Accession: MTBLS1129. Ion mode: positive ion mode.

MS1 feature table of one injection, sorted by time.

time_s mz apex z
248 870.539 3.3e4 -
248 710.038 3.1e4 -
248 871.533 3.0e4 -
248 594.871 2.7e4 -
248 591.043 2.5e4 -
248 693.422 2.5e4 -
248 581.037 2.4e4 -
248 592.190 2.2e4 -
248 585.185 2.1e4 2
248 589.689 1.9e4 2
248 696.430 1.9e4 -
248 711.032 1.8e4 -
248 702.227 1.7e4 -
248 599.344 1.6e4 -
248 873.019 1.3e4 -
248 602.373 4.1e4 3
248 709.438 4.0e4 -
248 593.876 3.8e4 -
248 710.628 3.6e4 -
248 598.050 3.4e4 -
248 603.194 3.1e4 3
248 710.830 3.1e4 -
248 591.364 3.0e4 3
248 709.046 3.0e4 -
248 598.864 3.0e4 3
248 593.378 3.0e4 -
248 595.693 2.7e4 1
248 882.290 2.5e4 2
248 584.539 2.3e4 -
248 710.430 2.0e4 -
248 883.039 1.8e4 -
248 710.235 1.4e4 -
248 596.342 1.3e4 -
248 895.030 1.3e4 -
249 602.868 4.0e4 -
249 892.301 3.5e4 1
249 600.711 3.5e4 2
249 718.243 3.4e4 -
249 892.558 3.3e4 -
249 718.844 3.1e4 -
249 719.635 3.1e4 -
249 717.853 2.8e4 -
249 719.237 2.7e4 -
249 726.659 2.7e4 -
249 881.304 2.7e4 2
249 599.695 2.7e4 -
249 727.643 2.5e4 1
249 728.439 2.3e4 -
249 717.249 2.1e4 -
249 605.198 2.1e4 2
249 903.054 1.7e4 2
249 718.050 1.6e4 -
249 177.111 1.1e4 -
249 782.567 9.8e3 -
249 679.416 9.6e3 -
249 610.699 3.8e4 -
249 727.049 3.8e4 -
249 735.859 3.5e4 -
249 609.555 3.3e4 -
249 613.706 3.2e4 -
249 598.703 3.1e4 3
249 893.547 3.1e4 -
249 736.447 3.1e4 -
249 728.240 3.0e4 -
249 605.553 3.0e4 -
249 612.709 2.9e4 -
249 903.311 2.9e4 2
249 904.553 2.8e4 -
249 737.048 2.5e4 -
249 726.053 2.3e4 -
249 728.043 2.1e4 -
249 606.552 2.1e4 -
249 613.197 2.0e4 -
249 610.851 2.0e4 -
249 607.036 2.0e4 -
249 904.302 1.9e4 2
249 531.610 1.8e4 -
249 604.191 1.7e4 -
249 987.582 1.1e4 -
249 613.541 2.9e4 -
249 914.313 2.9e4 1
249 914.566 2.9e4 -
249 915.554 2.7e4 2
249 617.706 2.6e4 3
249 615.390 2.5e4 2
249 737.248 2.5e4 -
249 735.460 2.5e4 -
249 612.883 2.3e4 -
249 734.861 2.3e4 -
249 537.191 2.0e4 -
249 538.330 1.7e4 -
249 530.910 1.7e4 -
249 614.558 1.7e4 -
249 612.558 1.4e4 -
249 914.060 1.4e4 -
249 611.198 1.3e4 -
249 243.152 1.0e4 -
250 743.867 3.9e4 -
250 744.063 3.9e4 -
250 617.547 3.5e4 -
250 620.063 3.4e4 2
250 622.726 3.1e4 -
250 925.571 3.0e4 -
250 627.566 2.9e4 -
250 925.321 2.8e4 2
250 620.217 2.8e4 -
250 745.258 2.7e4 1
250 744.657 2.7e4 1
250 537.902 2.7e4 -
250 926.561 2.6e4 -
250 936.329 2.6e4 1
250 915.804 2.4e4 1
250 620.704 2.4e4 2
250 621.706 2.4e4 -
250 926.812 2.3e4 -
250 620.879 2.3e4 3
250 743.662 2.1e4 -
250 627.709 2.0e4 -
250 534.761 1.9e4 -
250 544.900 1.8e4 -
250 541.762 1.8e4 -
250 936.075 1.6e4 2
250 614.699 1.6e4 -
250 619.701 1.2e4 -
250 535.609 1.2e4 -
250 546.771 1.0e4 -
250 630.070 4.0e4 3
250 632.218 3.9e4 2
250 753.865 3.9e4 -
250 752.673 3.7e4 -
250 752.874 3.4e4 -
250 624.380 3.3e4 3
250 544.192 3.0e4 -
250 628.212 2.8e4 -
250 543.487 2.6e4 -
250 937.570 2.5e4 -
250 948.818 2.5e4 -
250 544.333 2.4e4 -
250 550.339 2.4e4 -
250 754.062 2.4e4 -
250 753.459 2.4e4 1
250 638.894 2.3e4 -
250 744.267 2.3e4 -
250 763.460 2.1e4 -
250 753.071 2.0e4 -
250 550.770 1.9e4 -
250 623.393 1.8e4 -
250 544.479 1.7e4 -
250 541.189 1.7e4 -
250 548.919 1.5e4 -
250 635.866 1.5e4 2
250 540.915 1.4e4 -
250 642.370 1.3e4 -
250 551.465 1.3e4 -
250 641.719 1.3e4 -
250 622.062 1.1e4 -
250 646.074 3.5e4 -
250 644.907 3.5e4 3
250 762.470 3.4e4 -
250 549.918 3.2e4 -
250 762.668 3.0e4 -
250 637.901 2.8e4 -
250 761.676 2.8e4 -
250 549.773 2.7e4 -
250 635.718 2.6e4 -
250 550.623 2.6e4 -
250 770.283 2.5e4 -
250 557.622 2.5e4 -
250 640.217 2.5e4 -
250 635.392 2.5e4 -
250 635.554 2.3e4 -
250 634.725 2.3e4 -
250 771.675 2.1e4 -
250 762.269 2.1e4 -
250 635.072 2.0e4 -
250 642.073 2.0e4 -
250 761.877 2.0e4 -
250 553.770 2.0e4 -
250 549.630 1.9e4 -
250 762.870 1.9e4 -
250 550.066 1.8e4 -
250 561.782 1.4e4 -
250 947.084 1.3e4 -
250 763.861 1.3e4 -
250 636.714 1.2e4 -
251 653.897 3.2e4 3
251 771.274 3.2e4 -
251 556.772 3.1e4 -
251 771.471 2.8e4 1
251 556.204 2.8e4 -
251 770.479 2.6e4 -
251 646.393 2.6e4 3
251 958.590 2.3e4 -
251 958.343 2.3e4 -
251 646.892 2.3e4 -
251 959.579 2.0e4 -
251 779.282 2.0e4 -
251 556.347 2.0e4 -
251 557.060 2.0e4 -
251 969.597 2.0e4 1
251 555.924 2.0e4 -
251 562.928 1.9e4 -
251 560.061 1.9e4 -
251 556.628 1.9e4 -
251 771.078 1.8e4 -
251 959.832 1.8e4 -
251 772.263 1.8e4 -
251 649.579 1.7e4 -
251 559.924 1.7e4 -
251 642.727 1.6e4 -
251 560.620 1.5e4 -
251 555.497 1.5e4 -
251 656.903 1.4e4 3
251 647.720 1.4e4 -
251 657.375 1.1e4 -
251 221.138 1.0e4 -
251 645.566 3.8e4 3
251 661.236 3.4e4 3
251 659.586 3.3e4 2
251 660.242 3.3e4 3
251 562.353 3.1e4 -
251 652.903 3.1e4 3
251 568.641 2.9e4 -
251 563.061 2.8e4 -
251 563.204 2.7e4 -
251 563.774 2.7e4 -
251 562.495 2.6e4 -
251 556.914 2.4e4 -
251 562.637 2.3e4 -
251 644.737 2.0e4 -
251 652.081 2.0e4 3
251 779.089 2.0e4 -
251 563.622 1.9e4 -
251 563.346 1.9e4 -
251 780.480 1.9e4 -
251 572.634 1.9e4 -
251 566.204 1.8e4 -
251 650.230 1.7e4 -
251 656.734 1.7e4 2
251 568.499 1.7e4 -
251 657.734 1.7e4 -
251 980.356 1.7e4 2
251 559.777 1.7e4 -
251 557.479 1.6e4 -
251 662.065 1.6e4 -
251 970.838 1.6e4 -
251 561.931 1.5e4 -
251 562.778 1.5e4 -
251 781.269 1.5e4 -
251 647.552 1.5e4 -
251 781.077 1.4e4 -
251 566.913 1.3e4 -
251 657.084 1.1e4 -
251 568.784 3.5e4 1
251 575.784 3.4e4 -
251 659.750 3.3e4 -
251 575.638 3.3e4 -
251 575.080 3.3e4 -
251 652.245 3.2e4 2
251 569.351 3.0e4 -
251 569.634 2.6e4 -
251 789.080 2.6e4 1
251 568.930 2.4e4 -
251 788.884 2.4e4 -
251 666.922 2.3e4 3
251 575.925 2.2e4 -
251 567.932 2.0e4 -
251 568.083 2.0e4 -
251 659.918 2.0e4 -
251 569.206 2.0e4 -
251 992.594 1.8e4 -
251 675.416 1.7e4 3
251 981.595 1.7e4 -
251 789.286 1.7e4 -
251 668.246 1.6e4 3
251 569.918 1.6e4 -
251 664.244 1.6e4 2
251 662.230 1.5e4 -
251 571.933 1.5e4 -
251 572.496 1.4e4 -
251 568.229 1.3e4 -
251 992.855 1.3e4 -
251 566.776 1.3e4 -
251 566.346 1.2e4 -
251 571.786 1.2e4 -
251 579.482 1.0e4 -
252 574.935 4.0e4 -
252 667.746 3.7e4 3
252 675.254 3.3e4 -
252 667.915 3.2e4 -
252 660.412 3.2e4 3
252 667.091 3.2e4 2
252 581.939 2.9e4 -
252 581.358 2.7e4 1
252 581.506 2.4e4 -
252 668.739 2.4e4 2
252 675.913 2.2e4 3
252 581.083 2.2e4 -
252 797.889 2.2e4 -
252 580.657 2.1e4 -
252 797.690 1.9e4 1
252 578.785 1.8e4 -
252 991.357 1.8e4 -
252 806.495 1.7e4 -
252 576.630 1.7e4 -
252 574.235 1.7e4 -
252 578.632 1.6e4 -
252 797.102 1.5e4 -
252 572.784 1.4e4 -
252 574.083 1.3e4 -
252 579.631 1.2e4 -
252 584.788 1.1e4 -
252 666.750 1.0e4 -
252 674.096 9.8e3 3
252 678.914 8.6e3 -
252 675.095 3.3e4 -
252 587.509 2.5e4 -
252 682.425 2.5e4 3
252 681.597 2.2e4 2
252 582.214 2.1e4 -
252 674.263 2.0e4 3
252 681.766 2.0e4 3
252 806.698 1.9e4 -
252 587.943 1.9e4 -
252 582.779 1.8e4 -
252 588.790 1.8e4 -
252 582.631 1.7e4 1
252 588.077 1.7e4 -
252 576.347 1.5e4 -
252 589.070 1.4e4 -
252 688.936 1.4e4 3
252 806.302 1.3e4 -
252 580.794 1.3e4 -
252 591.641 1.3e4 -
252 681.926 1.2e4 3
252 578.086 1.2e4 -
252 805.910 1.1e4 -
252 805.493 1.1e4 -
252 580.942 1.1e4 -
252 814.509 1.1e4 -
252 588.362 3.2e4 -
252 593.797 2.7e4 -
252 593.946 2.7e4 1
252 581.928 2.6e4 -
252 588.216 2.6e4 -
252 689.762 2.4e4 3
252 587.799 2.4e4 -
252 594.653 2.4e4 -
252 689.924 2.3e4 2
252 594.363 2.0e4 -
252 594.795 2.0e4 -
252 690.752 1.9e4 -
252 683.421 1.9e4 -
252 586.944 1.8e4 -
252 593.097 1.7e4 -
252 689.104 1.7e4 2
252 586.799 1.7e4 -
252 593.245 1.6e4 -
252 587.372 1.5e4 -
252 587.092 1.5e4 -
252 815.303 1.5e4 -
252 595.363 1.3e4 -
252 601.649 1.3e4 -
252 698.106 1.3e4 -
252 696.441 1.2e4 2
252 697.428 1.2e4 2
252 596.949 1.1e4 -
252 823.317 9.5e3 -
252 592.946 9.2e3 -
252 598.643 8.7e3 -
252 597.948 8.4e3 -
253 600.096 2.5e4 -
253 600.799 2.3e4 -
253 600.938 2.0e4 -
253 594.096 1.9e4 -
253 599.946 1.7e4 -
253 697.263 1.7e4 1
253 601.510 1.4e4 -
253 605.960 1.3e4 -
253 597.651 1.2e4 -
253 703.783 1.2e4 -
253 696.268 1.1e4 3
253 824.505 8.5e3 -
253 471.184 3.5e4 1
253 606.523 2.1e4 -
253 606.378 1.8e4 -
253 613.376 1.3e4 -
253 704.434 1.3e4 -
253 613.519 1.3e4 -
253 612.958 1.3e4 -
253 704.610 1.3e4 -
253 703.612 1.2e4 -
253 606.953 1.2e4 -
253 611.961 1.1e4 -
253 606.809 1.0e4 -
253 612.109 1.0e4 -
253 607.651 1.0e4 -
253 711.939 9.4e3 -
253 612.256 9.3e3 -
253 705.598 8.3e3 -
